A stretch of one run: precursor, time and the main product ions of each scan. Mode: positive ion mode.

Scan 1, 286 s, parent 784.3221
strong (>30%): 392.0665 448.1290
medium (5-30%): 277.1798 336.0039 393.0693 449.1321
weak (<5%): 147.1169 278.9821 334.9954 345.0168 350.0558 374.0558 391.0607 419.0905

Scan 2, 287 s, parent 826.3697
strong (>30%): 392.0665 406.0946 448.1290 570.2146
medium (5-30%): 336.0038 376.0850 393.0692 407.0978 449.1318 539.1976 571.2177 629.2649 630.2686
weak (<5%): 378.0992

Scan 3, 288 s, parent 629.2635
strong (>30%): 406.0947 570.2147
medium (5-30%): 376.0868 378.1001 407.0979 433.1167 539.1975 571.2179 629.2638
weak (<5%): 147.1170 298.0653 374.0688 391.0708 432.1192

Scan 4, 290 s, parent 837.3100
strong (>30%): 392.0665 448.1291
medium (5-30%): 336.0037 393.0693 449.1320
weak (<5%): 334.9954 345.0165 350.0560 374.0561 390.0715 419.0912 419.1758 420.1782 489.1559

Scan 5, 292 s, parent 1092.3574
strong (>30%): 392.0663 448.1288
medium (5-30%): 336.0038 345.0164 393.0690 449.1319
weak (<5%): 278.9823 334.9953 350.0554 374.0559 390.0714 391.0710 419.0896 446.1334

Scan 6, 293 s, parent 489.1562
strong (>30%): 392.0663 448.1288
medium (5-30%): 336.0039 345.0165 374.0559 393.0691 449.1320
weak (<5%): 180.1018 278.9824 334.9956 337.0068 350.0555 391.0580 419.0899

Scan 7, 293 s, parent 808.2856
strong (>30%): 392.0663 448.1288
medium (5-30%): 336.0038 393.0692 449.1320
weak (<5%): 278.9821 334.9957 345.0164 350.0556 374.0558 390.0710 391.0599 419.0898 489.1556

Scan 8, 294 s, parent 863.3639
strong (>30%): 392.0665 448.1294
medium (5-30%): 336.0040 345.0166 393.0692 394.0449 425.1285 449.1331 469.1545 576.2278 604.2234 622.2330 666.2598
weak (<5%): 332.0813

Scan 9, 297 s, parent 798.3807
strong (>30%): 438.2250
medium (5-30%): 383.1465 394.1987 439.2283
weak (<5%): 210.0375 323.1253 384.1497 392.0667 395.2023 437.2147 448.1292 449.1332

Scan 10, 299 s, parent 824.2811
strong (>30%): 392.0665 448.1291
medium (5-30%): 336.0040 393.0692 449.1321 523.1654 627.1753
weak (<5%): 334.9955 345.0165 350.0556 374.0562 391.0651 583.1863 628.1789

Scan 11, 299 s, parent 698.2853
strong (>30%): 336.0526 501.1811
medium (5-30%): 147.1170 287.0461 288.0524 305.0109 327.0763 337.0576 392.0665 398.1414 399.1485 448.1291 483.1701 502.1842

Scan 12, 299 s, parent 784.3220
strong (>30%): 392.0664 448.1289
medium (5-30%): 277.1799 336.0038 393.0693 449.1320
weak (<5%): 334.9959 345.0165 350.0556 374.0558 391.0602 419.0907 447.1367 489.1555

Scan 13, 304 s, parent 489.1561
strong (>30%): 392.0661 448.1286
medium (5-30%): 336.0037 345.0163 374.0556 393.0689 449.1317
weak (<5%): 278.9822 293.9929 334.9956 337.0065 350.0553 391.0581 419.0898

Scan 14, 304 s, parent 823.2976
strong (>30%): 392.0663 448.1288
medium (5-30%): 336.0037 345.0164 393.0690 449.1319
weak (<5%): 334.9958 350.0554 374.0558 390.0713 391.0639 446.1337 523.1651 627.1736

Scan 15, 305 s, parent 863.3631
strong (>30%): 392.0664 448.1293
medium (5-30%): 336.0039 393.0692 394.0448 425.1281 449.1330 469.1542 576.2281 604.2231 622.2330 666.2598
weak (<5%): 345.0168 623.2371

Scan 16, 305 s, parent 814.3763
strong (>30%): 438.2248
medium (5-30%): 394.1985 439.2280
weak (<5%): 210.0373 395.2024 779.1270

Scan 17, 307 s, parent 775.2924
strong (>30%): 399.1414
medium (5-30%): 339.1203 400.1448
weak (<5%): 295.1306 340.1238 355.1517 392.0667 438.2255 439.2286 448.1295

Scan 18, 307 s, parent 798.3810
strong (>30%): 438.2250
medium (5-30%): 392.0665 394.1987 439.2282 448.1291
weak (<5%): 210.0375 323.1250 336.0045 383.1457 393.0692 395.2019 449.1320

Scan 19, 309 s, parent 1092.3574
strong (>30%): 392.0663 448.1288
medium (5-30%): 336.0038 345.0164 393.0691 449.1319
weak (<5%): 278.9822 334.9955 350.0555 374.0558 390.0712 391.0685 419.0896 446.1336

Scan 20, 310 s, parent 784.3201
strong (>30%): 392.0666 448.1290
medium (5-30%): 254.9826 301.0606 329.0558 336.0039 393.0694 449.1322 465.1602 497.1862 557.2068 587.2180
weak (<5%): 99.0442 767.1292

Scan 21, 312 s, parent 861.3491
strong (>30%): 392.0665 448.1290 574.2123
medium (5-30%): 336.0040 393.0693 413.0792 449.1321 575.2158 602.2078 620.2176 664.2441
weak (<5%): 345.0184 621.2202 665.2474

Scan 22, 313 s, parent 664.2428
strong (>30%): 574.2125
medium (5-30%): 411.0626 413.0794 531.1958 559.1895 575.2156 602.2078 664.2430
weak (<5%): 293.1537 308.1771 401.0555 546.2187 547.2042 563.1973

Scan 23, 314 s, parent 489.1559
strong (>30%): 392.0662 448.1288
medium (5-30%): 336.0038 345.0164 374.0558 393.0691 449.1319
weak (<5%): 278.9823 280.0501 334.9957 350.0556 391.0581 419.0899 470.2787

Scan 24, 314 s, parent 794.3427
strong (>30%): 307.0137 391.0712 392.0678 448.1291 579.2277
medium (5-30%): 335.0085 336.0052 363.0760 393.0704 419.1755 432.0977 449.1307 580.2305 597.2390

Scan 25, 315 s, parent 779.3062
strong (>30%): 392.0664 448.1290
medium (5-30%): 336.0039 345.0165 393.0693 449.1321 582.2018
weak (<5%): 334.9966 350.0555 374.0559 391.0625 419.0906 450.1325 583.2059

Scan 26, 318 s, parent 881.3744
strong (>30%): 392.0665 448.1291 622.2327
medium (5-30%): 336.0039 393.0689 449.1319 535.1888 549.2084 577.2358 578.2429 593.1944 623.2358 640.2437 684.2698

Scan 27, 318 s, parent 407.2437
strong (>30%): 103.0616 107.0856 109.1013 119.0857 123.0441 133.1013 147.1169 189.1638 311.2004 329.2111 343.1902 361.2018 371.2218 389.2328

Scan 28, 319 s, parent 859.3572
strong (>30%): 555.1910
medium (5-30%): 554.1841 556.1942 662.2534
weak (<5%): 165.0547 287.1644 375.0887 526.1891 540.1685 663.2557

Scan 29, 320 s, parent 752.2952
strong (>30%): 555.1910
medium (5-30%): 392.0666 448.1292 554.1839 556.1940
weak (<5%): 287.1648 336.0038 345.0169 393.0693 449.1324 526.1890 540.1677

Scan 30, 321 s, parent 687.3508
strong (>30%): 383.1838
medium (5-30%): 163.0366 243.1356 383.1456 384.1870
weak (<5%): 165.0548 191.0712 244.1390 287.1642 288.1678 295.1529 323.1253 327.1572 687.3487

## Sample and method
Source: Alternaria
Mass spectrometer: Q Exactive
Study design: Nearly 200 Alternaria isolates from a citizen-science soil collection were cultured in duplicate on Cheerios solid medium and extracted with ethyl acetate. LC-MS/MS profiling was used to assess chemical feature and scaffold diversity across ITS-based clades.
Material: fungal culture extract
Time: 3 weeks
Extract: ethyl acetate
Method: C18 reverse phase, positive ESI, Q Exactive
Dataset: Chemical and Genetic Fungal Diversity
